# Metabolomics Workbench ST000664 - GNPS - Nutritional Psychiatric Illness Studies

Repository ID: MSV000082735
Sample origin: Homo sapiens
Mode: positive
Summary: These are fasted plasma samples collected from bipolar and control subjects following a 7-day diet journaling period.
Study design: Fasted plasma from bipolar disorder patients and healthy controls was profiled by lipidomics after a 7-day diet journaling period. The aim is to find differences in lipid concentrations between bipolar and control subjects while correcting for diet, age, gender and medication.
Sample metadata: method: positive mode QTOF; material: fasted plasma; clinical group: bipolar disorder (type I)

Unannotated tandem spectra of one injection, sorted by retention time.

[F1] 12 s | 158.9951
m/z=54.984 height=12
m/z=56.963 height=6
m/z=71.949 height=11
m/z=98.970 height=100

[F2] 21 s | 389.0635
m/z=116.960 height=25
m/z=134.972 height=4
m/z=195.025 height=100
m/z=371.036 height=20
m/z=372.206 height=7

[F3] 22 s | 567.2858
m/z=104.988 height=9
m/z=111.043 height=5
m/z=134.997 height=6
m/z=155.071 height=17
m/z=173.081 height=21
m/z=186.993 height=11
m/z=217.104 height=25
m/z=238.998 height=85
m/z=262.980 height=49
m/z=263.027 height=9
m/z=268.997 height=24
m/z=320.943 height=26
m/z=321.002 height=74
m/z=321.103 height=6
m/z=344.985 height=76
m/z=389.183 height=14
m/z=402.959 height=5
m/z=403.006 height=52
m/z=403.037 height=9
m/z=426.976 height=19
m/z=433.230 height=6
m/z=477.238 height=13
m/z=484.952 height=39
m/z=485.005 height=13
m/z=509.204 height=4
m/z=549.769 height=20
m/z=558.776 height=16
m/z=567.288 height=100

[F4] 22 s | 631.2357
m/z=186.994 height=7
m/z=244.953 height=26
m/z=268.996 height=17
m/z=299.011 height=3
m/z=299.135 height=35
m/z=301.119 height=7
m/z=302.127 height=4
m/z=315.101 height=9
m/z=326.959 height=3
m/z=331.135 height=3
m/z=345.148 height=3
m/z=350.995 height=3
m/z=384.915 height=9
m/z=399.157 height=3
m/z=408.961 height=12
m/z=453.182 height=3
m/z=466.916 height=15
m/z=466.942 height=3
m/z=490.952 height=8
m/z=490.973 height=10
m/z=512.198 height=9
m/z=513.208 height=23
m/z=531.228 height=3
m/z=571.079 height=4
m/z=571.211 height=4
m/z=571.239 height=4
m/z=613.243 height=8
m/z=631.242 height=100

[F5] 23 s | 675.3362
m/z=173.082 height=11
m/z=186.997 height=8
m/z=269.001 height=14
m/z=273.123 height=7
m/z=284.975 height=14
m/z=315.137 height=35
m/z=344.979 height=23
m/z=346.988 height=8
m/z=375.090 height=28
m/z=429.064 height=13
m/z=433.203 height=14
m/z=450.988 height=9
m/z=482.325 height=11
m/z=495.184 height=9
m/z=510.975 height=8
m/z=510.990 height=25
m/z=511.026 height=10
m/z=511.216 height=8
m/z=614.935 height=13
m/z=615.147 height=12
m/z=615.241 height=49
m/z=639.154 height=9
m/z=657.160 height=25
m/z=657.185 height=25
m/z=657.817 height=9
m/z=658.369 height=16
m/z=666.828 height=10
m/z=675.342 height=100

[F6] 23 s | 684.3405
m/z=155.066 height=5
m/z=173.079 height=3
m/z=217.108 height=18
m/z=261.133 height=5
m/z=269.004 height=4
m/z=284.972 height=5
m/z=299.135 height=3
m/z=323.176 height=7
m/z=356.058 height=7
m/z=360.952 height=6
m/z=389.187 height=10
m/z=433.201 height=25
m/z=433.223 height=11
m/z=436.980 height=3
m/z=477.230 height=3
m/z=508.982 height=5
m/z=539.271 height=7
m/z=561.260 height=17
m/z=602.073 height=10
m/z=605.277 height=9
m/z=623.964 height=4
m/z=631.252 height=4
m/z=649.227 height=6
m/z=649.285 height=15
m/z=649.315 height=29
m/z=667.230 height=3
m/z=667.315 height=22
m/z=684.339 height=100

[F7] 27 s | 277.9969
m/z=56.966 height=1
m/z=59.061 height=2
m/z=98.977 height=4
m/z=104.993 height=12
m/z=118.064 height=1
m/z=120.999 height=2
m/z=121.008 height=1
m/z=136.069 height=1
m/z=136.078 height=5
m/z=158.014 height=10
m/z=158.028 height=2
m/z=162.110 height=4
m/z=201.072 height=2
m/z=218.074 height=12
m/z=218.122 height=1
m/z=243.115 height=2
m/z=243.166 height=2
m/z=260.195 height=3
m/z=261.135 height=2
m/z=262.148 height=3
m/z=277.998 height=100

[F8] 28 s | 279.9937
m/z=59.062 height=3
m/z=98.976 height=14
m/z=99.981 height=5
m/z=113.060 height=10
m/z=149.024 height=28
m/z=150.028 height=25
m/z=158.999 height=6
m/z=159.033 height=5
m/z=160.000 height=8
m/z=201.046 height=8
m/z=202.050 height=18
m/z=205.090 height=5
m/z=263.141 height=15
m/z=263.210 height=8
m/z=279.995 height=100

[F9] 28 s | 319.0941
m/z=59.062 height=4
m/z=133.099 height=2
m/z=185.130 height=3
m/z=218.079 height=3
m/z=236.943 height=6
m/z=237.093 height=11
m/z=259.062 height=15
m/z=259.999 height=7
m/z=260.010 height=12
m/z=260.103 height=3
m/z=261.012 height=52
m/z=277.997 height=29
m/z=278.022 height=5
m/z=319.098 height=100

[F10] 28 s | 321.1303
m/z=59.067 height=1
m/z=95.089 height=1
m/z=104.990 height=1
m/z=149.026 height=2
m/z=239.001 height=20
m/z=239.031 height=1
m/z=261.165 height=2
m/z=279.990 height=5
m/z=280.004 height=8
m/z=285.078 height=2
m/z=321.128 height=100

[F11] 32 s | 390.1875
m/z=105.070 height=33
m/z=106.075 height=44
m/z=116.969 height=44
m/z=189.168 height=4
m/z=195.036 height=100
m/z=196.039 height=69
m/z=329.963 height=33
m/z=337.279 height=17
m/z=355.285 height=11
m/z=372.050 height=48
m/z=390.188 height=50

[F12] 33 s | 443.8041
m/z=59.049 height=6
m/z=176.137 height=5
m/z=355.100 height=58
m/z=399.175 height=100
m/z=427.327 height=24

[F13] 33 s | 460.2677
m/z=59.066 height=3
m/z=74.098 height=19
m/z=105.072 height=2
m/z=119.085 height=23
m/z=135.078 height=9
m/z=281.138 height=5
m/z=374.281 height=3
m/z=387.178 height=14
m/z=389.305 height=4
m/z=397.202 height=3
m/z=415.211 height=42
m/z=418.257 height=2
m/z=443.335 height=4
m/z=460.264 height=100

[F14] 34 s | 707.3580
m/z=59.062 height=11
m/z=376.256 height=5
m/z=409.155 height=26
m/z=409.176 height=6
m/z=425.131 height=6
m/z=647.169 height=11
m/z=647.212 height=11
m/z=707.357 height=100

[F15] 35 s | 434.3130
m/z=59.063 height=15
m/z=119.086 height=16
m/z=120.089 height=11
m/z=121.093 height=3
m/z=135.080 height=7
m/z=136.084 height=5
m/z=282.143 height=2
m/z=283.141 height=3
m/z=376.259 height=2
m/z=417.218 height=50
m/z=434.313 height=100

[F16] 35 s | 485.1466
m/z=71.067 height=1
m/z=98.977 height=1
m/z=124.990 height=3
m/z=124.999 height=1
m/z=143.002 height=3
m/z=152.988 height=1
m/z=185.015 height=4
m/z=195.037 height=1
m/z=219.028 height=2
m/z=245.049 height=6
m/z=245.061 height=1
m/z=263.050 height=4
m/z=365.085 height=7
m/z=415.221 height=2
m/z=425.130 height=19
m/z=443.129 height=3
m/z=450.336 height=1
m/z=467.350 height=1
m/z=485.147 height=100

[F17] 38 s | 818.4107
m/z=119.086 height=11
m/z=281.139 height=6
m/z=387.180 height=28
m/z=404.206 height=16
m/z=415.212 height=100
m/z=432.238 height=49
m/z=818.408 height=20

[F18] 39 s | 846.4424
m/z=119.086 height=13
m/z=135.081 height=4
m/z=281.139 height=10
m/z=415.210 height=100
m/z=432.237 height=42
m/z=846.438 height=16

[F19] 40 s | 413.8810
m/z=163.107 height=5
m/z=267.120 height=100
m/z=285.131 height=19
m/z=323.186 height=7
m/z=341.186 height=28
m/z=397.054 height=38

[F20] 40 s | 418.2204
m/z=119.047 height=3
m/z=119.085 height=71
m/z=120.089 height=57
m/z=121.091 height=24
m/z=135.078 height=3
m/z=136.081 height=5
m/z=283.137 height=3
m/z=383.218 height=4
m/z=418.221 height=100

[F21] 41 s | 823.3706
m/z=409.163 height=29
m/z=437.191 height=100
m/z=823.370 height=21

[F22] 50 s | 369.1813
m/z=83.051 height=13
m/z=175.015 height=9
m/z=227.048 height=5
m/z=257.055 height=13
m/z=313.121 height=100
m/z=352.277 height=5
m/z=369.185 height=62

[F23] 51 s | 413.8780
m/z=88.079 height=8
m/z=91.058 height=8
m/z=105.075 height=7
m/z=107.091 height=7
m/z=119.087 height=100
m/z=133.065 height=85
m/z=134.071 height=43
m/z=135.079 height=23
m/z=147.115 height=11
m/z=153.125 height=11
m/z=174.095 height=12
m/z=208.951 height=13
m/z=232.981 height=34
m/z=263.121 height=29
m/z=263.135 height=7
m/z=279.119 height=7
m/z=279.129 height=26
m/z=280.121 height=63
m/z=285.140 height=22
m/z=293.007 height=11
m/z=294.001 height=11
m/z=341.201 height=8
m/z=354.231 height=12
m/z=396.308 height=84
m/z=396.918 height=31
m/z=396.936 height=44
m/z=397.188 height=26
m/z=397.204 height=88

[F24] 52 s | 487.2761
m/z=59.063 height=24
m/z=73.078 height=2
m/z=232.977 height=1
m/z=469.330 height=2
m/z=487.281 height=100

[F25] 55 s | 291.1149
m/z=57.071 height=6
m/z=59.062 height=3
m/z=88.079 height=3
m/z=95.052 height=11
m/z=97.074 height=3
m/z=141.010 height=5
m/z=145.098 height=3
m/z=146.098 height=2
m/z=157.099 height=2
m/z=217.049 height=7
m/z=235.052 height=37
m/z=243.255 height=6
m/z=249.192 height=6
m/z=274.219 height=11
m/z=291.114 height=100

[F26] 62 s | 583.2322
m/z=59.062 height=82
m/z=116.968 height=10
m/z=135.080 height=4
m/z=195.036 height=100
m/z=297.125 height=60
m/z=297.143 height=8
m/z=311.002 height=8
m/z=329.004 height=11
m/z=371.054 height=85
m/z=371.095 height=6
m/z=389.053 height=7
m/z=389.071 height=37
m/z=414.982 height=7
m/z=416.251 height=7
m/z=440.309 height=5
m/z=476.879 height=5
m/z=479.154 height=8
m/z=521.299 height=16
m/z=521.326 height=5
m/z=523.235 height=35
m/z=523.334 height=28
m/z=530.365 height=11
m/z=565.078 height=34
m/z=565.367 height=6
m/z=565.438 height=6
m/z=581.376 height=11

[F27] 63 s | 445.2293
m/z=59.064 height=24
m/z=119.087 height=1
m/z=195.031 height=4
m/z=202.972 height=2
m/z=220.962 height=1
m/z=220.972 height=2
m/z=265.148 height=5
m/z=296.991 height=4
m/z=315.007 height=2
m/z=325.156 height=3
m/z=338.926 height=2
m/z=341.013 height=5
m/z=382.946 height=2
m/z=384.933 height=2
m/z=385.029 height=1
m/z=392.323 height=3
m/z=427.033 height=1
m/z=428.211 height=5
m/z=428.225 height=4
m/z=429.081 height=2
m/z=445.234 height=100

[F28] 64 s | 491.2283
m/z=59.062 height=26
m/z=86.098 height=1
m/z=135.083 height=1
m/z=149.129 height=2
m/z=195.035 height=4
m/z=232.994 height=2
m/z=280.891 height=3
m/z=315.210 height=3
m/z=317.110 height=3
m/z=317.248 height=1
m/z=323.102 height=3
m/z=324.981 height=2
m/z=325.221 height=1
m/z=371.170 height=3
m/z=371.209 height=6
m/z=371.221 height=4
m/z=379.165 height=4
m/z=387.256 height=1
m/z=394.334 height=3
m/z=396.293 height=1
m/z=431.159 height=7
m/z=431.215 height=4
m/z=431.252 height=9
m/z=432.215 height=11
m/z=433.157 height=5
m/z=455.360 height=2
m/z=473.361 height=13
m/z=491.230 height=100

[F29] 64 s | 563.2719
m/z=59.063 height=12
m/z=116.967 height=1
m/z=152.994 height=1
m/z=195.034 height=11
m/z=319.198 height=2
m/z=439.138 height=1
m/z=503.182 height=1
m/z=503.230 height=5
m/z=503.294 height=8
m/z=504.307 height=4
m/z=521.301 height=1
m/z=546.384 height=1
m/z=561.491 height=1
m/z=563.275 height=100

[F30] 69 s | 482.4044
m/z=81.070 height=2
m/z=89.059 height=9
m/z=133.086 height=11
m/z=177.106 height=4
m/z=184.076 height=15
m/z=195.032 height=3
m/z=221.151 height=3
m/z=277.227 height=2
m/z=279.244 height=2
m/z=281.046 height=10
m/z=283.174 height=47
m/z=313.258 height=4
m/z=315.225 height=4
m/z=319.268 height=3
m/z=331.259 height=3
m/z=331.271 height=2
m/z=355.059 height=2
m/z=401.339 height=7
m/z=411.314 height=5
m/z=411.332 height=6
m/z=429.331 height=34
m/z=447.347 height=42
m/z=464.305 height=3
m/z=465.368 height=43
m/z=482.398 height=100
